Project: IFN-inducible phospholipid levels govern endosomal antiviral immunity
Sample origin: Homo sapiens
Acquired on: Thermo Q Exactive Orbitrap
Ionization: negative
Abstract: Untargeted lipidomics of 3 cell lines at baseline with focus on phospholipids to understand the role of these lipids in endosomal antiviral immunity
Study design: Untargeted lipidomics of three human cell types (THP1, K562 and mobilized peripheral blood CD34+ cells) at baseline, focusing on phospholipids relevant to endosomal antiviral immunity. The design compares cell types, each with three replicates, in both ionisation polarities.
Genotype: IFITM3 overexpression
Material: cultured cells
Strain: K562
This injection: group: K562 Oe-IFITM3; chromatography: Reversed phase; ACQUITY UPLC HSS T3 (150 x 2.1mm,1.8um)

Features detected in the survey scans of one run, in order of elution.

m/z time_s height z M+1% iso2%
214.153 128 4.4e3 - - -
289.947 128 4.0e3 - - -
325.313 128 4.9e3 - - -
226.120 129 4.8e3 - - -
370.827 129 4.1e3 - - -
301.168 129 3.7e3 - - -
188.010 129 6.7e3 - - -
178.859 130 1.3e4 - - -
174.934 130 5.6e3 - - -
255.161 130 4.1e3 - - -
175.087 130 4.4e3 - - -
223.109 130 4.2e3 - - -
160.976 131 6.8e3 - - -
199.893 131 5.0e3 - - -
151.070 131 4.4e3 - - -
379.949 131 3.7e3 - - -
221.105 131 5.0e3 - - -
221.082 132 4.1e3 - - -
343.214 132 2.3e4 1 21 -
311.137 132 4.0e3 - - -
154.106 132 3.9e3 - - -
249.137 133 5.6e3 - - -
168.920 133 3.8e3 - - -
593.133 134 8.2e3 - - -
255.220 134 6.1e3 - - -
204.941 134 4.2e3 - - -
265.218 134 3.9e3 - - -
224.105 134 3.9e3 - - -
187.062 134 4.6e3 - - -
283.168 134 4.1e3 - - -
215.166 135 1.7e4 - - -
151.006 135 5.7e3 - - -
197.082 135 3.8e3 - - -
225.063 135 1.3e4 - - -
150.009 135 7.6e3 - - -
344.929 135 4.4e3 - - -
1265.983 135 3.7e3 - - -
153.103 136 3.2e4 - - -
171.067 136 1.3e4 - - -
166.040 136 1.2e4 - - -
223.029 137 3.4e4 - - -
151.040 137 2.6e4 - - -
241.040 137 5.9e3 - - -
192.959 137 5.2e3 - - -
221.082 137 4.9e3 - - -
268.193 137 4.6e3 - - -
284.163 137 4.3e3 - - -
228.161 137 5.6e3 - - -
251.116 137 5.5e3 - - -
224.028 137 3.9e3 - - -
223.109 137 4.6e3 - - -
241.073 137 4.3e3 - - -
156.103 137 3.9e3 - - -
167.107 138 4.6e3 - - -
232.110 138 3.9e3 - - -
312.974 139 3.1e4 - - -
246.982 139 7.9e3 - - -
408.171 140 5.7e3 - - -
309.281 140 4.7e3 - - -
201.078 140 4.6e3 - - -
437.854 140 4.6e3 - - -
316.855 140 4.2e3 - - -
255.161 140 3.9e3 - - -
235.121 140 5.9e3 - - -
1281.002 140 5.1e3 - - -
177.067 140 4.6e3 - - -
219.000 141 5.5e3 - - -
152.002 141 4.5e3 - - -
225.114 142 4.5e3 - - -
159.015 142 4.1e3 - - -
208.950 143 1.1e4 - - -
205.160 143 3.7e3 - - -
151.070 143 4.2e3 - - -
234.873 144 4.4e3 - - -
202.026 144 1.4e4 - - -
210.932 144 5.3e3 - - -
178.947 145 5.5e3 - - -
274.905 145 5.2e3 - - -
200.955 145 4.6e3 - - -
273.137 145 4.0e3 - - -
231.126 146 9.0e3 - - -
262.157 146 6.0e3 - - -
283.167 146 5.1e3 - - -
244.121 146 4.4e3 - - -
203.023 146 2.5e4 - - -
191.984 146 1.7e4 - - -
162.067 146 1.4e4 - - -
220.996 146 1.3e4 - - -
217.110 146 1.3e4 - - -
229.110 146 9.6e3 - - -
248.141 146 9.0e3 - - -
189.078 146 8.6e3 - - -
250.121 146 7.6e3 - - -
154.051 146 7.0e3 - - -
239.141 146 5.0e3 - - -
200.137 146 4.2e3 - - -
188.093 146 3.9e3 - - -
214.852 146 3.8e3 - - -
163.087 147 1.7e4 - - -
179.094 147 7.2e3 - - -
168.114 147 6.9e3 - - -
247.121 147 6.3e3 - - -
233.105 147 6.3e3 - - -
213.125 147 5.5e3 - - -
180.103 147 4.3e3 - - -
264.136 147 4.2e3 - - -
266.152 147 4.2e3 - - -
260.142 147 4.2e3 - - -
224.105 147 4.2e3 - - -
154.106 147 4.1e3 - - -
163.040 147 4.0e3 - - -
270.137 147 3.9e3 - - -
198.089 147 3.7e3 - - -
295.913 147 8.3e3 - - -
344.930 147 4.0e3 - - -
376.918 148 7.1e3 - - -
393.964 148 5.5e3 - - -
161.083 148 4.7e3 - - -
199.109 148 4.5e3 - - -
270.976 148 4.1e3 - - -
238.120 148 5.6e3 - - -
459.920 148 5.0e3 - - -
216.115 148 4.0e3 - - -
276.942 149 1.6e4 - - -
240.909 149 4.5e3 - - -
392.967 149 4.2e3 - - -
260.964 149 4.2e3 - - -
362.902 149 4.2e3 - - -
237.150 149 4.1e3 - - -
218.007 150 3.2e4 - - -
186.078 151 4.5e3 - - -
193.087 151 4.5e3 - - -
218.094 151 4.1e3 - - -
178.943 151 3.8e3 - - -
379.949 151 4.5e3 - - -
1281.002 152 4.0e3 - - -
384.968 152 4.4e3 - - -
222.125 153 1.1e4 - - -
257.152 153 6.8e3 - - -
166.062 153 6.3e3 - - -
177.103 153 5.8e3 - - -
161.072 153 5.7e3 - - -
289.947 153 5.1e3 - - -
195.078 153 4.9e3 - - -
186.114 153 4.7e3 - - -
237.125 153 3.7e3 - - -
283.167 153 5.0e3 - - -
265.218 154 4.3e3 - - -
150.001 154 2.5e4 - - -
203.991 154 1.2e4 - - -
160.976 154 6.6e3 - - -
194.938 154 5.8e3 - - -
178.966 154 4.7e3 - - -
168.920 154 4.5e3 - - -
268.237 154 3.7e3 - - -
253.146 155 4.1e3 - - -
236.978 155 2.8e4 - - -
241.073 155 4.9e3 - - -
183.067 156 4.4e3 - - -
211.930 157 6.1e3 - - -
287.152 157 5.1e3 - - -
165.055 157 3.7e3 - - -
270.976 157 3.8e3 - - -
207.114 158 9.6e3 - - -
294.915 158 6.3e3 - - -
188.093 158 4.0e3 - - -
284.163 158 4.0e3 - - -
209.155 158 3.9e3 - - -
266.152 158 3.7e3 - - -
237.975 158 5.1e3 - - -
356.909 158 4.4e3 - - -
255.161 158 4.2e3 - - -
393.964 158 4.2e3 - - -
385.966 158 3.9e3 - - -
281.897 158 3.9e3 - - -
271.193 159 1.1e4 - - -
198.906 159 4.3e3 - - -
223.171 159 4.0e3 - - -
175.952 159 4.0e3 - - -
202.109 159 4.0e3 - - -
210.089 159 3.8e3 - - -
408.171 159 6.3e3 - - -
347.041 159 5.6e3 - - -
291.009 159 3.9e3 - - -
169.098 160 1.5e4 - - -
160.976 160 6.8e3 - - -
225.026 160 5.8e3 - - -
161.083 160 4.9e3 - - -
246.137 160 3.7e3 - - -
224.028 160 8.4e3 - - -
377.916 160 7.9e3 - - -
241.040 160 7.0e3 - - -
270.147 160 5.7e3 - - -
256.201 160 5.5e3 - - -
228.125 160 4.2e3 - - -
242.874 160 3.9e3 - - -
174.992 161 2.3e4 - - -
306.053 161 2.2e4 - - -
151.087 161 2.1e4 - - -
285.121 161 1.4e4 - - -
155.071 161 1.0e4 - - -
183.077 161 9.2e3 - - -
211.146 161 7.2e3 - - -
177.067 161 5.3e3 - - -
307.050 161 5.1e3 - - -
387.059 161 4.8e3 - - -
238.157 161 4.7e3 - - -
170.093 161 4.4e3 - - -
292.916 161 4.4e3 - - -
325.313 161 4.2e3 - - -
287.083 162 2.6e4 1 16 -
211.095 162 2.4e4 - - -
321.066 162 2.3e4 - - -
305.055 162 1.3e4 - - -
182.093 162 1.0e4 - - -
262.063 162 9.4e3 - - -
358.945 162 9.3e3 - - -
271.105 162 8.4e3 - - -
216.125 162 7.2e3 - - -
243.034 162 7.1e3 - - -
259.050 162 7.1e3 - - -
403.165 162 6.3e3 - - -
273.067 162 5.5e3 - - -
402.073 162 5.3e3 - - -
237.187 162 4.5e3 - - -
383.102 162 4.2e3 - - -
206.130 162 3.7e3 - - -
401.075 163 5.3e3 - - -
232.110 163 4.5e3 - - -
176.895 163 4.1e3 - - -
178.947 163 4.0e3 - - -
153.103 163 3.7e4 1 11 -
263.152 163 6.7e3 - - -
250.157 163 6.7e3 - - -
264.136 163 6.5e3 - - -
399.981 163 5.8e3 - - -
158.072 163 4.8e3 - - -
258.914 163 4.3e3 - - -
198.078 163 4.3e3 - - -
198.089 163 4.2e3 - - -
253.146 163 3.9e3 - - -
240.206 163 3.9e3 - - -
218.094 163 3.8e3 - - -
160.976 164 6.5e3 - - -
171.027 164 5.1e3 - - -
440.949 164 4.8e3 - - -
156.056 164 4.8e3 - - -
163.040 164 4.6e3 - - -
190.888 164 3.8e3 - - -
221.130 164 7.4e3 - - -
275.153 164 6.3e3 - - -
209.119 164 5.1e3 - - -
186.122 164 5.0e3 - - -
222.961 164 4.6e3 - - -
192.911 164 4.5e3 - - -
270.137 164 4.1e3 - - -
398.983 165 5.2e3 - - -
256.121 165 4.3e3 - - -
305.024 166 7.3e3 - - -
199.893 166 4.9e3 - - -
197.082 166 4.5e3 - - -
210.125 167 7.8e3 - - -
363.900 167 5.3e3 - - -
244.121 167 4.4e3 - - -
296.163 167 4.0e3 - - -
153.103 167 3.7e4 - - -
205.110 167 1.6e4 - - -
166.087 167 1.4e4 - - -
157.052 167 1.2e4 - - -
203.094 167 1.1e4 - - -
215.094 167 7.0e3 - - -
219.126 167 6.9e3 - - -
261.136 167 5.6e3 - - -
180.114 167 5.4e3 - - -
251.116 167 5.2e3 - - -
210.932 167 5.1e3 - - -
289.168 167 4.5e3 - - -
238.157 167 4.5e3 - - -
245.105 167 4.5e3 - - -
164.071 167 4.1e3 - - -
201.078 167 3.7e3 - - -
169.062 168 8.4e3 - - -
255.248 168 5.0e3 - - -
237.136 168 4.2e3 - - -
176.083 169 2.4e4 - - -
434.187 169 8.7e3 - - -
198.114 169 5.6e3 - - -
379.949 169 5.1e3 - - -
216.115 169 4.2e3 - - -
252.136 169 4.1e3 - - -
235.979 169 1.9e4 - - -
169.123 169 8.7e3 - - -
152.046 169 4.9e3 - - -
199.109 169 4.7e3 - - -
384.968 169 4.5e3 - - -
190.986 170 4.6e3 - - -
273.847 170 4.2e3 - - -
189.008 170 8.4e3 - - -
176.960 170 4.8e3 - - -
154.106 170 4.5e3 - - -
167.107 171 3.9e3 - - -
168.103 171 8.4e3 - - -
238.970 172 1.9e4 - - -
240.969 172 6.9e3 - - -
311.137 172 4.0e3 - - -
237.125 172 4.0e3 - - -
160.976 173 7.2e3 - - -
325.313 173 3.9e3 - - -
240.909 174 4.8e3 - - -
392.967 174 4.3e3 - - -
237.136 174 4.0e3 - - -
159.067 174 1.1e4 - - -
315.183 174 4.0e3 - - -
355.850 175 4.5e3 - - -
226.145 175 4.0e3 - - -
281.897 175 3.9e3 - - -
1265.985 175 4.2e3 - - -
250.146 175 4.0e3 - - -
200.137 175 3.9e3 - - -
155.107 176 1.3e4 - - -
160.976 176 6.1e3 - - -
233.105 177 5.2e3 - - -
275.152 177 4.7e3 - - -
369.160 177 3.8e3 - - -
296.887 178 4.7e3 - - -
222.956 178 1.6e4 - - -
1380.996 178 4.5e3 - - -
378.951 178 4.3e3 - - -
210.089 178 4.1e3 - - -
308.163 178 3.9e3 - - -
231.136 178 3.7e3 - - -
153.092 179 4.6e3 - - -
398.984 179 5.6e3 - - -
237.187 180 3.9e3 - - -
222.879 181 3.8e3 - - -
211.063 181 4.2e3 - - -
252.136 181 4.1e3 - - -
227.196 182 3.7e3 - - -
153.103 182 2.9e4 - - -
255.247 182 5.2e3 - - -
188.866 182 4.5e3 - - -
291.009 182 4.0e3 - - -
270.209 183 1.5e4 - - -
161.072 183 5.3e3 - - -
212.130 183 4.6e3 - - -
526.225 183 4.3e3 - - -
185.093 184 5.1e3 - - -
243.136 184 4.2e3 - - -
180.033 184 4.0e3 - - -
150.889 184 3.9e3 - - -
178.948 184 4.5e3 - - -
393.964 184 4.2e3 - - -
162.931 185 1.3e4 - - -
175.029 185 4.5e3 - - -
207.125 185 4.1e3 - - -
1265.981 185 4.2e3 - - -
229.181 186 1.0e4 - - -
230.105 186 4.1e3 - - -
243.180 186 3.8e3 - - -
165.086 186 3.7e3 - - -
453.236 186 4.2e3 - - -
1281.004 186 4.0e3 - - -
178.884 186 3.8e3 - - -
242.185 187 4.2e3 - - -
218.094 188 3.9e3 - - -
296.261 188 3.7e3 - - -
296.979 188 2.1e4 - - -
424.972 188 8.9e3 - - -
195.103 188 5.0e3 - - -
209.850 189 4.3e3 - - -
167.107 189 4.1e3 - - -
237.974 190 6.0e3 - - -
160.973 190 4.1e3 - - -
152.046 190 4.0e3 - - -
295.265 191 4.9e3 - - -
178.948 191 5.0e3 - - -
1365.976 191 4.8e3 - - -
220.914 191 3.7e3 - - -
293.177 192 2.0e4 - - -
236.105 192 1.2e4 - - -
221.155 192 7.5e3 - - -
228.169 192 4.0e3 - - -
243.136 192 3.9e3 - - -
242.185 192 4.1e3 - - -
241.110 192 3.7e3 - - -
199.893 192 3.7e3 - - -
153.055 193 4.5e3 - - -
363.900 193 3.9e3 - - -
466.971 193 3.9e3 - - -
221.082 194 4.0e3 - - -
197.082 194 4.0e3 - - -
247.121 194 3.7e3 - - -
1281.004 196 4.3e3 - - -
249.137 196 3.9e3 - - -
364.935 196 4.4e3 - - -
250.146 197 4.0e3 - - -
343.214 197 3.9e3 - - -
393.964 197 3.9e3 - - -
243.180 197 4.8e3 - - -
356.909 197 4.8e3 - - -
